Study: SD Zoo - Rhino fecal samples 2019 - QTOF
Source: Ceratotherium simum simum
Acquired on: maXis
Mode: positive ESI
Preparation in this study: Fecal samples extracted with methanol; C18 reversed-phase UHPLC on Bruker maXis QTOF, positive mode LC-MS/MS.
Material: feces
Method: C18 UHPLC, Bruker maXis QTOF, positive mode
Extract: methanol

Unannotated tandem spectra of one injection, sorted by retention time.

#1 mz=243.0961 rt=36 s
[84.0792,4] [85.0391,3] [86.0976,4] [100.0747,12] [105.0700,5] [109.0418,9] [110.0229,23] [110.0631,3] [117.0534,5] [123.0855,5] [127.0503,100] [136.0794,3] [138.0616,4] [141.1017,6] [166.0871,5] [167.0364,3] [179.1171,3] [196.1058,4]

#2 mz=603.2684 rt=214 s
[123.0439,1] [124.0749,3] [209.0465,1] [227.0592,23] [228.0615,2] [245.0696,47] [246.0723,5] [263.0807,60] [264.0842,7] [265.0836,1] [281.0896,5] [303.1320,1] [415.1644,100] [416.1678,20] [417.1691,6] [419.1653,2] [433.1743,7] [434.1755,1]

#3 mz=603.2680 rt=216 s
[129.1038,5] [167.1079,5] [181.0613,5] [194.0821,5] [205.0929,6] [227.0585,35] [228.0589,5] [243.0310,5] [245.0708,38] [263.0806,78] [264.0862,6] [281.0930,8] [333.1956,7] [406.0936,5] [415.1640,100] [416.1697,20] [417.1623,6] [419.1731,6]

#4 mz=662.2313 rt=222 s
[221.0961,1] [225.0913,1] [249.0912,3] [253.0855,3] [267.1017,22] [268.1053,4] [277.0865,2] [285.1113,3] [295.0964,100] [296.0999,19] [297.1019,2] [313.1069,10] [314.1101,2]

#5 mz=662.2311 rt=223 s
[221.0961,1] [225.0913,2] [249.0907,3] [253.0861,3] [267.1016,25] [268.1054,5] [277.0857,2] [285.1124,3] [295.0965,100] [296.0996,20] [297.1025,3] [313.1078,10] [314.1115,2]

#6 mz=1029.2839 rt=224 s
[343.0880,3] [353.0994,6] [367.1401,2] [369.0655,26] [370.0468,2] [370.0708,5] [371.0732,2] [375.0803,2] [385.0449,4] [387.0749,100] [388.0780,21] [389.0793,2] [699.0832,2] [699.1727,99] [700.1800,40] [701.1753,12] [702.1851,2] [703.1650,3]

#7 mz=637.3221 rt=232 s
[245.1306,4] [285.1233,3] [287.1391,29] [288.1432,7] [303.1356,5] [305.1501,24] [306.1520,4] [311.0853,6] [325.1624,4] [333.0630,9] [343.1660,32] [344.1732,100] [345.1785,22] [469.2560,16] [470.2613,6] [512.2354,13] [513.2404,3] [637.3240,31]

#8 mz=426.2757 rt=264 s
[83.0860,3] [101.0601,3] [122.0956,9] [123.0417,2] [126.0910,10] [144.1007,4] [150.0887,4] [170.1169,3] [178.0881,2] [180.1031,3] [227.1511,3] [272.1536,12] [300.1830,12] [301.1913,100] [302.1936,19] [303.1777,4] [312.2158,5] [426.2742,38]

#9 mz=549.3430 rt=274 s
[123.0425,2] [133.1016,2] [145.0991,1] [237.1097,2] [285.1599,3] [299.1760,55] [300.1826,100] [301.1880,20] [302.1873,4] [406.2498,2] [424.2576,14] [425.2653,23] [426.2720,7] [427.2779,2] [546.3408,2] [547.3220,3] [547.3630,3] [549.3433,30]

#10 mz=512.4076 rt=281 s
[121.1016,6] [123.0405,15] [124.0806,8] [140.1057,8] [142.1207,9] [155.1052,6] [171.1161,7] [188.0693,9] [197.1659,50] [209.0782,8] [255.1268,6] [267.1200,9] [336.2547,70] [337.2592,19] [338.2718,12] [494.3936,100] [495.4005,32] [510.3732,7]

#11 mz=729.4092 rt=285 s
[123.0425,3] [137.0563,2] [269.1064,12] [287.1165,18] [297.1270,2] [305.1271,56] [306.1312,6] [323.1397,6] [367.2132,2] [369.2709,2] [383.2743,2] [385.1796,2] [499.2581,100] [500.2598,26] [501.2694,6] [502.2682,2] [503.2771,2] [517.2659,4]

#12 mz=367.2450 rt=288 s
[93.0696,7] [110.0684,5] [120.0825,6] [122.1042,5] [123.0815,6] [129.0696,7] [133.1003,5] [135.1164,5] [137.0586,5] [159.1153,6] [211.1312,4] [267.0694,8] [287.1159,9] [303.1941,7] [332.2215,4] [352.2495,8] [365.1886,7] [367.2458,100]
